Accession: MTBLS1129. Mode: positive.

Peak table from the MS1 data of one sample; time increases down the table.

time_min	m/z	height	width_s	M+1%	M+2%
1.90	204.034	4.3e3	3	-	-
1.90	210.051	3.5e3	2	-	-
1.90	486.289	3.3e3	2	-	-
1.90	310.175	3.1e3	8	23	-
1.90	355.531	2.9e3	3	-	-
1.90	692.043	2.7e3	2	-	-
1.91	118.065	1.9e4	2	-	-
1.91	149.058	1.6e4	3	10	-
1.91	102.046	7.9e3	2	-	-
1.91	91.054	7.8e3	2	-	-
1.91	333.992	6.8e3	3	-	-
1.91	119.071	6.4e3	3	-	-
1.91	369.112	6.1e3	2	23	-
1.91	188.067	5.6e3	3	-	-
1.91	93.070	4.9e3	3	-	-
1.91	246.202	4.6e3	2	-	-
1.91	77.038	4.0e3	3	-	-
1.91	234.059	3.7e3	3	-	-
1.91	272.021	3.2e3	3	-	-
1.91	352.000	2.8e3	3	-	-
1.91	388.504	2.5e3	3	-	-
1.91	453.064	2.4e3	2	-	-
1.91	246.206	4.4e3	3	-	-
1.91	281.113	2.7e3	2	-	-
1.92	427.132	1.4e4	2	15	-
1.92	439.595	4.6e3	2	-	-
1.92	589.142	7.5e3	2	-	-
1.92	491.583	5.4e3	2	33	-
1.92	363.893	3.5e3	3	-	-
1.92	510.559	3.4e3	3	37	-
1.92	273.166	2.7e3	3	-	-
1.92	241.979	2.7e3	3	-	-
1.92	458.571	2.5e3	2	-	-
1.93	306.050	8.6e3	2	-	-
1.93	314.048	5.5e3	2	-	-
1.93	462.100	4.8e3	2	18	-
1.93	573.143	4.3e3	2	-	-
1.93	476.037	3.7e3	2	-	-
1.93	499.582	3.2e3	3	41	-
1.93	336.069	5.8e3	2	-	-
1.93	257.975	5.1e3	5	-	-
1.93	440.094	3.0e3	3	-	-
1.93	315.056	2.8e3	2	-	-
1.94	440.089	3.3e3	2	-	-
1.94	396.707	2.6e3	2	-	-
1.94	467.060	2.6e3	2	-	-
1.94	116.052	2.4e3	18	-	-
1.94	459.068	2.3e3	3	-	-
1.95	323.070	4.4e3	2	22	-
1.95	478.574	3.9e3	2	-	-
1.95	231.910	3.7e3	4	-	-
1.95	440.963	2.3e3	2	-	-
1.96	459.598	6.4e3	2	37	-
1.96	467.594	2.9e3	2	-	-
1.96	401.212	2.8e3	2	-	-
1.96	145.002	2.7e3	3	-	-
1.96	486.568	2.4e3	2	-	-
1.96	240.102	6.5e3	2	-	-
1.96	262.083	2.9e3	2	-	-
1.96	189.960	2.5e3	21	-	-
1.97	250.093	1.7e4	2	10	-
1.97	451.601	2.6e3	2	-	-
1.97	306.542	9.5e3	2	28	-
1.97	488.232	5.2e3	3	-	-
1.97	126.990	4.5e3	25	-	-
1.97	346.965	4.3e3	2	39	-
1.97	347.216	3.8e3	2	-	-
1.97	236.995	3.2e3	4	-	-
1.98	574.128	1.8e4	2	20	-
1.98	305.086	7.6e3	2	14	-
1.98	314.539	5.8e3	2	29	-
1.98	315.548	4.2e3	2	-	-
1.98	452.097	3.5e3	3	48	-
1.98	590.122	1.4e4	2	21	-
1.98	460.093	4.9e3	2	-	-
1.98	479.066	4.5e3	3	45	-
1.98	328.696	4.5e3	2	-	-
1.98	323.544	3.5e3	2	-	-
1.98	256.174	3.4e3	2	-	-
1.98	265.080	2.9e3	2	-	-
1.98	137.045	2.5e3	2	-	-
1.98	282.119	2.5e3	2	-	-
1.99	509.220	3.7e3	2	-	-
1.99	471.073	2.6e3	3	41	-
1.99	465.705	2.4e3	2	58	-
1.99	600.471	2.3e3	3	-	-
1.99	329.255	3.3e3	1	-	-
2.00	218.974	4.4e3	13	-	-
2.01	220.026	3.7e3	2	-	-
2.01	365.205	3.4e3	2	43	-
2.01	271.916	2.7e3	5	-	-
2.02	198.942	1.4e4	2	-	-
2.02	188.921	1.2e4	2	-	-
2.02	318.879	1.1e4	2	-	-
2.02	77.039	7.8e3	1	-	-
2.02	350.836	7.8e3	2	-	-
2.02	220.875	7.3e3	1	-	-
2.02	88.024	4.0e3	6	-	-
2.02	361.868	3.5e3	1	-	-
2.02	275.983	3.2e3	5	-	-
